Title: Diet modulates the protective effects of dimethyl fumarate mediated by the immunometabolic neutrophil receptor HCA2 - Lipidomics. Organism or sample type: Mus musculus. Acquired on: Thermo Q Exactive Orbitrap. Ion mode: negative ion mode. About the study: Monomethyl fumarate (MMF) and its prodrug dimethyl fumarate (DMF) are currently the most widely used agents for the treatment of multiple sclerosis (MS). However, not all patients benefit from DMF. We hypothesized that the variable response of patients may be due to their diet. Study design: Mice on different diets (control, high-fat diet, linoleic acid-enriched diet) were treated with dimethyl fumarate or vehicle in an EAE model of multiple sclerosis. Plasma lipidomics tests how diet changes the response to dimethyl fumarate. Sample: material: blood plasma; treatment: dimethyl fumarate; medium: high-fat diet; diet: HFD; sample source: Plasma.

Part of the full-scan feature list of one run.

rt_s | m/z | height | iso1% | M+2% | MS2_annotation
138 | 512.299 | 3.7e6 | 24 | 4 | LPC 14:0, C22H46NO7P [M+HCOO]-
138 | 502.293 | 1.8e6 | 29 | - | C25H45NO7P-
141 | 619.289 | 9.3e6 | 31 | 8 | LPI 20:4, C29H49O12P [M-H]-
141 | 391.285 | 9.3e5 | 29 | - |
143 | 595.288 | 9.3e5 | 36 | - | LPI 18:2, C27H49O12P [M-H]-
148 | 612.330 | 1.9e7 | 35 | 8 | LPC 22:6, C30H50NO7P [M+HCOO]-
148 | 538.314 | 1.5e7 | 29 | 5 |
148 | 552.309 | 1.3e7 | 33 | 6 | C29H47NO7P-
148 | 478.293 | 4.3e6 | 24 | - | C23H45NO7P-
148 | 1057.648 | 1.2e6 | - | - |
150 | 1155.661 | 1.9e6 | 68 | - |
150 | 1081.646 | 1.5e6 | 60 | - |
150 | 656.318 | 1.3e6 | - | - |
150 | 556.325 | 1.1e6 | - | - |
150 | 1199.650 | 1.0e6 | - | - |
153 | 588.330 | 1.4e8 | 33 | 7 | LPC 20:4, C28H50NO7P [M+HCOO]-
153 | 528.308 | 6.8e7 | 32 | 6 | C27H47NO7P-
153 | 1131.661 | 1.4e7 | 55 | 26 |
153 | 524.277 | 4.3e6 | 28 | - | LPE 22:6, C27H44NO7P [M-H]-
153 | 582.283 | 2.2e6 | - | - |
153 | 632.356 | 1.8e6 | 44 | - |
156 | 1107.661 | 3.0e7 | 57 | 24 |
156 | 303.232 | 5.6e6 | 23 | - |
156 | 1650.992 | 3.5e6 | 86 | 47 |
156 | 325.183 | 2.6e6 | 26 | - |
156 | 1043.609 | 1.1e6 | - | - |
158 | 564.330 | 2.6e8 | 30 | 6 | C26H50NO7P [M+HCOO]-
158 | 504.309 | 1.2e8 | 27 | 5 | C25H47NO7P-
158 | 1083.661 | 3.7e7 | 60 | 25 |
158 | 500.277 | 1.2e7 | 24 | - |
158 | 279.232 | 9.4e6 | 18 | - |
158 | 1626.990 | 6.9e6 | 85 | 43 |
158 | 608.356 | 3.4e6 | 52 | - |
158 | 1019.609 | 2.6e6 | 43 | - |
158 | 578.346 | 2.0e6 | 40 | - |
158 | 2146.312 | 1.9e6 | 103 | - |
158 | 1175.648 | 1.7e6 | 46 | - |
158 | 1694.980 | 1.2e6 | 46 | - |
161 | 1602.990 | 7.5e6 | 82 | 41 |
161 | 558.283 | 6.9e6 | 30 | - |
161 | 526.314 | 3.3e6 | 26 | - |
161 | 1151.647 | 2.6e6 | 61 | 25 |
161 | 2123.318 | 2.0e6 | 81 | - |
161 | 1045.647 | 1.4e6 | - | - |
161 | 554.301 | 1.0e6 | - | - |
161 | 1127.688 | 1.0e6 | - | - |
161 | 666.058 | 8.8e5 | - | - |
163 | 476.277 | 8.4e6 | 25 | 4 | LPE 18:2, C23H44NO7P [M-H]-
163 | 632.317 | 2.3e6 | 34 | - | C28H52NNaO11P-
163 | 995.610 | 2.0e6 | 57 | - |
163 | 1670.980 | 1.0e6 | - | - |
163 | 2191.298 | 9.5e5 | - | - |
164 | 534.283 | 4.1e6 | 31 | - |
171 | 1059.661 | 1.4e6 | 52 | - |
174 | 590.345 | 7.5e6 | 32 | 6 | LPC 20:3, C28H52NO7P [M+HCOO]-
174 | 530.324 | 5.2e6 | 32 | 5 |
176 | 614.345 | 1.8e7 | 32 | 7 | LPC 22:5, C30H52NO7P [M+HCOO]-
176 | 554.324 | 1.2e7 | 31 | 5 | C29H49NO7P-
176 | 1109.677 | 2.9e6 | 66 | - |
176 | 597.304 | 8.6e5 | - | - | LPI 18:1, C27H51O12P [M-H]-
179 | 339.199 | 2.1e6 | 19 | - |
183 | 526.292 | 3.2e6 | 21 | - | LPE 22:5, C27H46NO7P [M-H]-
183 | 584.299 | 1.9e6 | - | - |
185 | 540.295 | 2.4e6 | - | - |
185 | 608.317 | 2.3e6 | 30 | - |
185 | 540.364 | 1.6e6 | - | - |
185 | 530.301 | 1.3e6 | - | - |
185 | 1565.052 | 9.9e5 | - | - |
185 | 540.384 | 9.6e5 | - | - |
188 | 540.330 | 4.1e8 | 28 | 6 |
188 | 480.308 | 1.4e8 | 24 | 4 |
188 | 1035.662 | 8.1e7 | 58 | 20 |
188 | 1530.992 | 2.0e7 | 81 | 39 |
188 | 2026.316 | 6.8e6 | 99 | 69 |
188 | 255.232 | 5.7e6 | 17 | - |
188 | 584.356 | 5.2e6 | 22 | - | C27H55NO10P-
188 | 554.345 | 3.7e6 | - | - |
188 | 1598.976 | 2.7e6 | 87 | 35 |
188 | 2521.644 | 2.5e6 | 151 | - |
188 | 2094.299 | 1.4e6 | 137 | - |
188 | 1079.688 | 1.2e6 | - | - |
188 | 2590.627 | 1.1e6 | - | - |
188 | 2548.656 | 1.0e6 | - | - |
190 | 1103.648 | 2.9e6 | 76 | 36 |
192 | 1557.006 | 5.0e6 | 73 | 32 |
192 | 1068.721 | 4.2e6 | 49 | - |
192 | 556.339 | 2.2e6 | - | - |
192 | 616.361 | 1.9e6 | - | - | LPC 22:4, C30H54NO7P [M+HCOO]-
192 | 947.609 | 1.7e6 | 71 | - |
192 | 2052.331 | 1.5e6 | 114 | 69 |
194 | 573.389 | 2.2e7 | 29 | 6 |
194 | 1061.677 | 1.8e7 | 62 | 20 |
194 | 513.368 | 1.2e7 | 30 | - |
194 | 452.277 | 1.1e7 | 23 | - | LPE 16:0, C21H44NO7P [M-H]-
194 | 510.282 | 5.5e6 | 23 | - |
194 | 1583.023 | 2.1e6 | 102 | - |
194 | 1129.664 | 2.0e6 | 42 | - |
194 | 572.382 | 1.2e6 | - | - |
194 | 512.361 | 9.3e5 | - | - |
197 | 566.345 | 1.2e8 | 31 | 6 | LPC 18:1, C26H52NO7P [M+HCOO]-
